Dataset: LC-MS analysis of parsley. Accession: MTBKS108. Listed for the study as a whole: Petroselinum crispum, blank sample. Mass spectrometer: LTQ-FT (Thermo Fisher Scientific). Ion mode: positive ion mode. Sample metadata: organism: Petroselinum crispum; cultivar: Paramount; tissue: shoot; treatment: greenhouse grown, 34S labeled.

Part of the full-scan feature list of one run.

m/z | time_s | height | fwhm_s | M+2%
741.2038 | 2333 | 4.9e4 | 13 | -
571.2788 | 2333 | 3.3e4 | 11 | -
829.2046 | 2333 | 3.0e4 | 13 | -
624.3089 | 2333 | 2.6e4 | 13 | -
404.1554 | 2335 | 4.0e4 | 19 | -
757.2195 | 2335 | 3.6e4 | 11 | -
585.2524 | 2337 | 1.2e5 | 13 | 6
382.2074 | 2337 | 6.1e4 | 17 | -
385.2434 | 2337 | 5.4e4 | 13 | -
549.1246 | 2337 | 5.3e4 | 17 | -
569.2787 | 2337 | 2.9e4 | 11 | -
365.1807 | 2337 | 2.9e4 | 15 | -
547.2969 | 2338 | 4.7e4 | 15 | -
356.0966 | 2338 | 3.1e4 | 15 | -
372.2230 | 2340 | 2.8e4 | 15 | -
354.1007 | 2340 | 2.5e4 | 11 | -
526.2123 | 2340 | 2.4e4 | 19 | -
482.2601 | 2342 | 7.7e4 | 15 | -
595.1666 | 2342 | 7.5e4 | 17 | -
389.2171 | 2342 | 4.7e4 | 36 | -
354.1759 | 2342 | 3.7e4 | 19 | -
613.9070 | 2342 | 2.6e4 | 11 | -
538.2865 | 2342 | 2.4e4 | 19 | -
344.1735 | 2344 | 5.3e4 | 6 | -
346.1494 | 2344 | 4.0e4 | 6 | -
451.1238 | 2344 | 3.6e4 | 17 | -
581.5972 | 2344 | 3.5e4 | 15 | -
526.2045 | 2344 | 3.2e4 | 8 | -
650.0184 | 2344 | 3.1e4 | 15 | -
480.4485 | 2344 | 2.4e4 | 11 | -
450.1972 | 2346 | 3.1e4 | 15 | -
309.1364 | 2348 | 3.0e4 | 13 | -
522.2186 | 2348 | 2.7e4 | 24 | -
349.1288 | 2348 | 2.4e4 | 10 | -
344.1734 | 2350 | 1.0e5 | 7 | -
372.2048 | 2350 | 7.2e4 | 15 | -
496.2391 | 2350 | 2.5e4 | 21 | -
315.1802 | 2350 | 2.3e4 | 9 | -
638.3597 | 2352 | 1.1e5 | 13 | 4
521.2595 | 2352 | 4.6e4 | 13 | -
462.1429 | 2352 | 4.5e4 | 11 | -
566.2083 | 2352 | 3.3e4 | 19 | -
464.1387 | 2354 | 7.3e4 | 13 | -
665.3748 | 2354 | 4.1e4 | 13 | -
347.1528 | 2354 | 3.3e4 | 13 | -
582.2757 | 2354 | 2.9e4 | 15 | -
371.2274 | 2354 | 2.5e4 | 7 | -
480.4738 | 2354 | 2.3e4 | 34 | -
726.4120 | 2355 | 9.0e4 | 11 | 9
460.3117 | 2355 | 6.6e4 | 15 | -
453.2097 | 2355 | 5.0e4 | 13 | -
661.3071 | 2355 | 4.2e4 | 13 | -
561.2181 | 2355 | 4.0e4 | 15 | -
536.2734 | 2355 | 3.2e4 | 17 | -
483.2801 | 2357 | 5.7e4 | 13 | -
315.1802 | 2357 | 3.0e4 | 10 | -
613.9458 | 2357 | 2.8e4 | 17 | -
480.4834 | 2357 | 2.4e4 | 20 | -
371.2276 | 2359 | 3.7e4 | 8 | -
526.2358 | 2359 | 3.0e4 | 10 | -
581.6333 | 2361 | 3.5e4 | 17 | -
650.0588 | 2361 | 3.1e4 | 17 | -
491.2125 | 2361 | 2.5e4 | 16 | -
521.2022 | 2365 | 4.8e4 | 14 | -
556.2392 | 2365 | 4.5e4 | 14 | -
430.2284 | 2365 | 3.1e4 | 12 | -
714.1884 | 2367 | 3.9e4 | 14 | -
422.2023 | 2369 | 3.7e4 | 21 | -
690.6622 | 2371 | 2.8e4 | 39 | -
859.2149 | 2373 | 9.3e4 | 13 | 12
790.4236 | 2373 | 7.6e4 | 11 | 12
404.2281 | 2373 | 7.0e4 | 17 | -
432.2595 | 2373 | 6.5e4 | 17 | -
813.2097 | 2373 | 4.7e4 | 15 | -
562.2711 | 2373 | 3.1e4 | 15 | -
369.1910 | 2373 | 3.1e4 | 17 | -
613.2497 | 2376 | 6.3e4 | 14 | -
648.2868 | 2376 | 5.6e4 | 14 | -
786.4130 | 2376 | 5.3e4 | 13 | -
595.1665 | 2376 | 4.3e4 | 25 | -
519.2441 | 2376 | 4.0e4 | 13 | -
387.2080 | 2376 | 2.8e4 | 15 | 64
414.2335 | 2378 | 8.6e4 | 14 | -
631.2605 | 2378 | 8.0e4 | 14 | -
866.4396 | 2378 | 6.6e4 | 12 | -
581.5983 | 2378 | 3.6e4 | 6 | -
526.2103 | 2378 | 3.3e4 | 8 | -
650.0195 | 2378 | 3.1e4 | 14 | -
339.0923 | 2378 | 2.7e4 | 18 | -
690.6436 | 2378 | 2.4e4 | 14 | -
509.2232 | 2380 | 1.1e5 | 16 | -
681.1670 | 2380 | 6.9e4 | 14 | 8
445.2070 | 2380 | 3.9e4 | 18 | -
613.9112 | 2380 | 2.9e4 | 12 | -
483.1976 | 2380 | 2.5e4 | 30 | 45
625.1769 | 2382 | 5.7e4 | 13 | -
479.2127 | 2382 | 5.5e4 | 28 | -
295.1024 | 2382 | 2.3e4 | 12 | -
550.3438 | 2384 | 1.1e5 | 11 | -
425.0927 | 2384 | 4.0e4 | 22 | -
581.6136 | 2384 | 3.9e4 | 31 | -
526.2237 | 2384 | 3.8e4 | 31 | -
546.2186 | 2384 | 3.3e4 | 15 | -
465.2334 | 2384 | 3.2e4 | 13 | -
321.1728 | 2385 | 9.3e4 | 7 | -
499.2389 | 2385 | 3.8e4 | 20 | -
565.1192 | 2385 | 3.7e4 | 13 | -
650.0380 | 2385 | 3.3e4 | 13 | -
613.9259 | 2385 | 3.3e4 | 41 | -
615.3045 | 2385 | 3.1e4 | 11 | -
569.2809 | 2385 | 2.7e4 | 15 | 41
667.1512 | 2385 | 2.3e4 | 16 | -
395.1499 | 2387 | 5.5e4 | 16 | -
549.1243 | 2387 | 4.2e4 | 16 | -
581.6310 | 2387 | 3.1e4 | 14 | -
526.2387 | 2387 | 3.0e4 | 16 | -
650.0561 | 2387 | 2.9e4 | 12 | -
613.9429 | 2387 | 2.6e4 | 12 | -
379.1759 | 2389 | 4.5e4 | 14 | -
480.4651 | 2389 | 2.7e4 | 35 | -
374.2140 | 2389 | 2.5e4 | 12 | -
321.1728 | 2391 | 1.1e5 | 11 | 5
581.6397 | 2391 | 2.6e4 | 9 | -
478.2286 | 2392 | 3.5e4 | 22 | -
701.2663 | 2392 | 2.5e4 | 16 | -
451.2150 | 2394 | 4.1e4 | 17 | -
581.6198 | 2394 | 3.8e4 | 11 | -
526.2285 | 2394 | 3.6e4 | 11 | -
650.0436 | 2394 | 3.3e4 | 11 | -
517.2033 | 2394 | 2.5e4 | 14 | -
690.6722 | 2394 | 2.4e4 | 31 | -
552.5390 | 2394 | 2.4e4 | 23 | -
496.2392 | 2396 | 4.5e4 | 32 | -
500.1766 | 2396 | 3.9e4 | 18 | -
480.4686 | 2396 | 2.6e4 | 20 | -
714.2612 | 2398 | 5.1e4 | 15 | -
538.1758 | 2398 | 3.1e4 | 15 | -
314.2174 | 2400 | 7.0e4 | 15 | -
429.2695 | 2400 | 4.3e4 | 12 | -
629.2786 | 2400 | 4.3e4 | 14 | -
591.3228 | 2400 | 3.5e4 | 14 | -
650.0288 | 2400 | 2.8e4 | 14 | -
297.1907 | 2400 | 2.4e4 | 17 | -
636.3807 | 2402 | 6.3e4 | 14 | -
770.4383 | 2402 | 2.8e4 | 12 | -
526.2142 | 2402 | 2.8e4 | 14 | -
650.0206 | 2402 | 2.7e4 | 20 | -
524.2340 | 2404 | 1.2e5 | 18 | -
352.1602 | 2404 | 7.2e4 | 18 | -
581.6027 | 2404 | 3.1e4 | 14 | -
613.9130 | 2404 | 2.6e4 | 14 | -
441.2331 | 2406 | 4.0e4 | 14 | -
526.2087 | 2406 | 2.7e4 | 6 | -
588.2501 | 2406 | 2.3e4 | 14 | -
406.2436 | 2408 | 9.1e4 | 14 | -
522.2185 | 2408 | 7.6e4 | 16 | -
459.6977 | 2408 | 4.1e4 | 10 | -
681.1667 | 2408 | 3.0e4 | 14 | -
485.1290 | 2408 | 2.9e4 | 24 | -
682.3860 | 2410 | 6.0e4 | 14 | -
565.1192 | 2410 | 4.2e4 | 14 | -
517.2283 | 2410 | 3.9e4 | 14 | -
340.1028 | 2410 | 3.8e4 | 20 | -
581.6253 | 2410 | 3.1e4 | 14 | -
526.2287 | 2412 | 7.0e4 | 18 | -
443.2977 | 2412 | 3.2e4 | 14 | -
613.9356 | 2412 | 2.6e4 | 26 | -
431.1549 | 2412 | 2.6e4 | 18 | -
631.2602 | 2414 | 5.5e4 | 18 | -
581.6420 | 2414 | 3.4e4 | 10 | -
650.0698 | 2414 | 2.7e4 | 16 | -
613.9563 | 2414 | 2.6e4 | 32 | -
526.2275 | 2416 | 6.3e4 | 12 | -
447.2226 | 2416 | 4.9e4 | 14 | -
404.2280 | 2416 | 2.8e4 | 16 | -
946.4865 | 2416 | 2.5e4 | 10 | -
502.1659 | 2416 | 2.4e4 | 14 | -
783.1623 | 2418 | 7.2e4 | 16 | -
416.2490 | 2418 | 3.8e4 | 16 | -
581.6047 | 2420 | 2.6e4 | 10 | -
526.2165 | 2420 | 2.6e4 | 10 | -
650.0318 | 2420 | 2.4e4 | 14 | -
400.2177 | 2422 | 1.0e5 | 14 | -
504.3381 | 2424 | 9.1e4 | 14 | -
497.2360 | 2424 | 6.9e4 | 12 | -
398.2021 | 2426 | 5.3e4 | 14 | -
813.2090 | 2426 | 4.0e4 | 14 | 14
508.2026 | 2428 | 3.1e4 | 18 | -
416.2310 | 2430 | 1.1e5 | 14 | 3
499.2387 | 2430 | 6.9e4 | 16 | -
621.1815 | 2430 | 5.8e4 | 12 | -
627.1560 | 2430 | 4.8e4 | 12 | -
522.1822 | 2430 | 3.9e4 | 20 | -
390.1395 | 2430 | 3.1e4 | 20 | -
353.1625 | 2430 | 2.9e4 | 16 | -
409.1291 | 2430 | 2.5e4 | 14 | -
571.2237 | 2432 | 9.1e4 | 18 | -
384.2228 | 2432 | 6.4e4 | 12 | -
588.2500 | 2432 | 4.8e4 | 14 | -
581.6194 | 2432 | 3.2e4 | 12 | -
